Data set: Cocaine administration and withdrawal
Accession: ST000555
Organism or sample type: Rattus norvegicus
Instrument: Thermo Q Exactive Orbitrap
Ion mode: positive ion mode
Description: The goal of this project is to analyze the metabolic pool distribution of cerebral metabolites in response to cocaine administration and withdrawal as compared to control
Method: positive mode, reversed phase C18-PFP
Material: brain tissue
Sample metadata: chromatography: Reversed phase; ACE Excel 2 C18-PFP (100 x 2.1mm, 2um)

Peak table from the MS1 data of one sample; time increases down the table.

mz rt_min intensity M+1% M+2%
562.6 0.62 1.3e5 - -
168.8 0.63 6.5e5 - -
578.5 0.63 1.3e5 56 -
213.2 0.64 4.9e5 9 -
194.1 0.64 2.8e5 - -
197.2 0.64 2.3e5 - -
280.8 0.64 1.6e5 - -
296.9 0.64 1.4e5 - -
175.2 0.64 8.5e6 8 -
128.1 0.64 2.6e5 - -
180.1 0.64 1.9e5 - -
104.2 0.65 1.9e6 10 -
156.1 0.65 1.6e6 10 -
222.1 0.65 8.1e5 7 -
170.2 0.65 8.0e5 - -
206.1 0.65 4.8e5 - -
164.1 0.65 2.4e5 - -
367.1 0.65 1.8e6 12 3
106.1 0.65 9.1e5 - -
133.1 0.65 6.2e5 - -
142.1 0.65 5.7e5 - -
324.9 0.65 3.6e5 - -
126.2 0.65 3.0e5 - -
308.9 0.65 2.9e5 - -
338.9 0.65 1.6e5 - -
523.7 0.65 1.3e5 - -
184.1 0.66 1.2e7 6 1
90.1 0.66 7.8e6 4 1
147.2 0.66 6.1e6 - -
216.1 0.66 6.0e5 11 -
329.8 0.66 4.6e5 25 -
441.2 0.66 3.3e5 14 -
398.9 0.66 3.0e5 - -
189.2 0.66 2.1e5 21 -
292.8 0.66 1.6e5 - -
215.1 0.66 1.2e5 - -
143.2 0.66 1.2e5 - -
162.2 0.67 8.3e6 9 -
120.2 0.67 1.3e6 - -
132.2 0.67 6.3e5 - -
265.2 0.67 2.4e5 16 -
277.1 0.67 1.7e5 - -
148.1 0.68 7.0e6 6 1
258.1 0.68 6.8e6 9 -
198.1 0.68 1.1e6 8 -
334.9 0.68 4.4e5 - -
327.7 0.68 2.1e5 24 -
207.9 0.68 2.1e5 12 6
357.0 0.69 1.9e5 - -
349.9 0.69 1.9e5 21 -
202.0 0.69 1.7e5 - -
166.1 0.70 3.7e6 6 5
121.2 0.70 9.9e5 4 -
169.2 0.70 5.1e5 - -
170.1 0.70 4.5e5 - -
205.2 0.70 3.1e5 - -
248.1 0.70 2.5e5 10 -
118.2 0.70 1.8e5 - -
241.0 0.70 1.6e5 11 -
465.7 0.70 2.2e5 12 -
260.1 0.70 2.0e5 - -
309.1 0.70 1.9e5 - -
472.7 0.70 1.6e5 - -
194.9 0.70 1.5e5 - -
188.0 0.70 1.4e5 - -
286.0 0.71 9.6e5 10 6
278.9 0.71 9.0e5 10 3
285.3 0.71 5.0e5 - -
294.9 0.71 2.0e5 11 -
304.2 0.71 1.7e5 23 -
146.2 0.72 6.9e5 - -
152.9 0.72 4.0e5 - -
197.0 0.72 1.7e5 - -
223.1 0.72 1.3e5 - -
99.1 0.72 4.6e5 - -
131.0 0.72 3.0e5 - -
310.2 0.72 1.9e5 - -
538.6 0.72 1.6e5 14 -
104.2 0.73 1.6e6 5 -
191.0 0.73 1.4e6 4 3
440.8 0.73 8.9e5 18 -
782.7 0.73 4.7e5 24 10
684.8 0.73 3.0e5 24 10
335.2 0.73 2.6e5 - -
325.0 0.73 1.7e5 15 7
282.6 0.73 1.2e5 29 -
93.1 0.74 1.2e7 3 1
124.9 0.74 1.4e6 6 20
111.0 0.74 1.3e6 5 -
185.0 0.74 1.1e6 - -
110.3 0.74 9.1e5 - -
203.2 0.74 8.3e5 15 -
360.1 0.74 1.5e5 - -
328.1 0.74 1.4e5 - -
116.1 0.75 1.9e7 6 -
222.0 0.75 1.1e6 - -
207.7 0.75 4.0e5 - -
457.8 0.75 1.8e5 - -
231.0 0.76 4.3e5 13 6
336.9 0.76 2.4e5 17 -
153.2 0.76 1.6e5 - -
352.9 0.80 2.0e5 12 -
198.1 0.80 1.6e5 - -
301.9 0.80 1.5e5 - -
272.0 0.80 5.3e5 13 4
508.9 0.80 3.6e5 20 -
758.7 0.82 3.5e5 25 8
175.2 0.83 2.2e6 9 1
522.0 0.83 7.0e5 20 6
486.8 0.83 4.9e5 16 8
602.8 0.83 2.4e5 20 9
504.7 0.83 5.1e5 16 4
203.1 0.83 1.5e5 - -
255.1 0.85 1.9e6 12 2
150.1 0.87 1.3e6 10 -
295.1 0.87 3.2e5 16 8
198.1 0.87 1.4e5 - -
764.7 0.89 1.3e5 26 13
666.8 0.90 1.0e6 24 8
684.0 0.90 5.7e5 32 9
666.1 0.90 1.8e5 - -
683.3 0.90 1.3e5 - -
278.1 0.92 6.0e5 16 5
160.2 0.92 3.7e5 11 -
136.1 0.93 1.7e5 - -
433.9 0.93 1.5e5 17 8
174.2 0.94 2.0e5 - -
141.1 0.94 1.4e5 13 -
666.8 0.95 8.6e5 24 -
683.9 0.95 4.5e5 28 11
154.1 0.95 2.1e5 - -
666.2 0.95 1.4e5 - -
784.0 0.97 4.2e5 29 10
118.1 0.97 2.6e7 4 -
234.9 0.98 4.6e5 13 4
209.9 0.98 1.9e5 11 -
234.2 0.98 1.6e5 - -
146.1 0.99 1.2e6 7 -
244.0 0.99 4.5e5 14 -
828.0 1.02 1.7e5 - -
130.1 1.03 4.3e5 12 -
113.1 1.04 3.1e5 - -
189.1 1.05 3.4e5 13 -
828.9 1.05 1.1e6 30 10
846.0 1.06 5.0e5 40 13
204.2 1.08 5.6e5 14 -
256.2 1.08 1.6e5 12 -
170.1 1.09 7.8e6 8 1
166.9 1.09 1.2e5 - -
998.0 1.10 3.8e5 40 6
338.8 1.10 1.3e5 23 -
130.2 1.10 4.1e5 - -
996.6 1.10 1.5e5 - -
352.8 1.11 1.3e5 20 -
169.1 1.12 1.4e6 - -
336.8 1.12 5.7e5 15 -
504.4 1.12 4.4e5 19 3
672.3 1.12 3.7e5 24 7
185.1 1.12 1.7e5 - -
124.1 1.12 1.7e6 - -
153.1 1.13 2.5e7 6 4
488.5 1.13 1.9e5 16 5
304.7 1.13 2.0e5 13 11
656.3 1.13 1.3e5 15 -
150.1 1.14 2.7e6 9 -
198.1 1.14 2.3e6 11 2
102.2 1.15 2.5e5 - -
990.9 1.15 3.4e5 53 -
280.1 1.16 2.3e6 13 12
137.1 1.16 2.2e6 8 -
123.1 1.16 2.4e5 - -
230.2 1.16 2.2e5 13 -
149.0 1.16 1.8e5 - -
114.2 1.16 9.5e5 9 -
166.1 1.17 2.7e5 18 -
286.3 1.21 1.2e5 - -
666.7 1.22 1.6e5 - -
658.0 1.23 2.9e5 16 -
738.9 1.24 4.0e5 - -
316.2 1.24 3.9e5 14 19
747.4 1.24 2.3e5 - -
258.1 1.24 1.3e5 - -
739.5 1.25 5.5e5 4 -
828.6 1.25 4.6e5 25 -
748.1 1.25 3.7e5 - -
837.3 1.25 1.7e5 31 27
346.2 1.25 1.6e5 18 -
738.4 1.25 1.3e5 - -
756.1 1.25 1.3e5 - -
820.0 1.26 6.2e5 64 -
909.6 1.26 2.9e5 35 -
900.9 1.27 3.9e5 77 -
202.2 1.27 3.4e5 14 -
910.2 1.27 1.9e5 - -
982.0 1.28 2.5e5 73 -
153.1 1.28 9.1e5 8 -
124.2 1.28 5.7e5 - -
259.1 1.28 3.4e5 13 -
107.1 1.28 3.3e5 6 2
139.0 1.28 3.1e5 9 -
